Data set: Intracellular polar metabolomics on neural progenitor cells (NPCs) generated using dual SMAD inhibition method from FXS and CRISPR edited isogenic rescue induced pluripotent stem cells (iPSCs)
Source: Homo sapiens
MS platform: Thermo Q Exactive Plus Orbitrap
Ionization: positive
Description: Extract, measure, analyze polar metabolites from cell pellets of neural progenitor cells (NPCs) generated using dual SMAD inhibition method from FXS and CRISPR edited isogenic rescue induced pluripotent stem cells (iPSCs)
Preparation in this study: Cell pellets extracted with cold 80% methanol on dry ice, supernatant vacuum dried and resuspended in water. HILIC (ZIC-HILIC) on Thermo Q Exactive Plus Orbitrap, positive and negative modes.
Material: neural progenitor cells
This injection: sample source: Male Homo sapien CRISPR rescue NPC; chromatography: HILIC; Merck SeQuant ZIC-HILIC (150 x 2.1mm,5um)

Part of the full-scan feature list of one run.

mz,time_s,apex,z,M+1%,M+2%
149.013,886,5.9e4,-,-,-
118.083,886,5.7e4,-,-,-
132.089,886,5.1e4,-,-,-
192.138,886,5.0e4,-,-,-
96.958,886,4.9e4,-,-,-
365.207,886,4.3e4,-,-,-
195.974,886,3.9e4,-,-,-
130.123,886,3.8e4,-,-,-
170.117,886,3.6e4,-,-,-
75.064,886,3.3e4,-,-,-
128.082,886,3.3e4,-,-,-
120.972,886,3.3e4,-,-,-
147.055,886,2.9e4,-,-,-
230.140,889,5.6e4,-,-,-
206.067,889,4.6e4,-,-,-
161.071,889,4.6e4,-,-,-
233.967,889,4.4e4,-,-,-
133.101,889,4.4e4,-,-,-
180.065,889,4.3e4,-,-,-
203.223,889,3.9e4,-,-,-
208.133,889,3.7e4,-,-,-
178.134,890,4.9e4,-,-,-
117.066,890,3.8e4,-,-,-
137.107,890,3.7e4,-,-,-
186.112,890,3.6e4,-,-,-
230.102,892,4.0e4,-,-,-
248.196,892,3.6e4,-,-,-
223.154,893,4.9e4,-,-,-
148.116,893,3.9e4,-,-,-
142.134,893,3.7e4,-,-,-
400.244,893,3.7e4,-,-,-
140.997,893,3.6e4,-,-,-
145.985,896,8.6e4,-,-,-
105.099,896,7.0e4,-,-,-
147.068,896,5.0e4,-,-,-
100.040,896,4.8e4,-,-,-
215.157,896,3.8e4,-,-,-
250.176,898,4.1e4,-,-,-
122.060,898,4.1e4,-,-,-
219.105,898,3.9e4,-,-,-
156.065,898,3.8e4,-,-,-
208.165,898,3.8e4,-,-,-
127.087,899,5.4e5,-,-,-
101.116,899,4.9e4,-,-,-
248.113,899,4.9e4,-,-,-
184.108,899,4.1e4,-,-,-
91.054,901,9.6e4,-,-,-
233.914,901,4.5e4,-,-,-
157.028,901,4.2e4,-,-,-
121.076,901,4.0e4,-,-,-
103.956,902,5.6e4,-,-,-
225.144,902,3.3e4,-,-,-
174.076,903,4.2e4,-,-,-
184.097,903,4.1e4,-,-,-
188.176,903,3.5e4,-,-,-
164.107,905,3.0e4,-,-,-
259.950,906,4.9e4,-,-,-
212.105,906,4.3e4,-,-,-
163.144,906,3.8e4,-,-,-
475.956,906,3.3e4,-,-,-
174.149,906,3.3e4,-,-,-
487.890,908,4.7e4,-,-,-
154.123,908,3.0e4,-,-,-
123.060,909,7.3e4,-,-,-
268.118,909,7.2e4,-,-,-
136.067,909,4.5e4,-,-,-
113.035,909,2.9e4,-,-,-
126.103,912,2.5e5,-,-,-
219.106,912,4.9e4,-,-,-
133.079,912,4.8e4,-,-,-
118.083,914,6.8e4,-,-,-
180.044,914,4.9e4,-,-,-
155.990,914,4.2e4,-,-,-
142.134,914,3.5e4,-,-,-
360.149,915,6.4e4,-,-,-
184.108,916,5.0e4,-,-,-
231.181,916,3.8e4,-,-,-
71.061,916,3.8e4,-,-,-
215.157,916,3.6e4,-,-,-
213.094,916,3.5e4,-,-,-
177.066,916,3.3e4,-,-,-
91.055,918,1.0e5,-,-,-
100.040,918,4.1e4,-,-,-
178.035,918,4.0e4,-,-,-
275.091,918,3.1e4,-,-,-
346.982,919,3.9e4,-,-,-
177.095,919,3.6e4,-,-,-
107.070,919,3.6e4,-,-,-
162.102,919,3.2e4,-,-,-
313.175,922,3.7e4,-,-,-
163.075,922,3.5e4,-,-,-
118.091,924,6.2e4,-,-,-
198.112,924,4.6e4,-,-,-
140.126,925,5.2e4,-,-,-
227.102,925,3.4e4,-,-,-
172.169,927,5.0e4,-,-,-
116.118,927,4.3e4,-,-,-
149.060,927,4.1e4,-,-,-
165.070,927,3.8e4,-,-,-
179.118,927,3.7e4,-,-,-
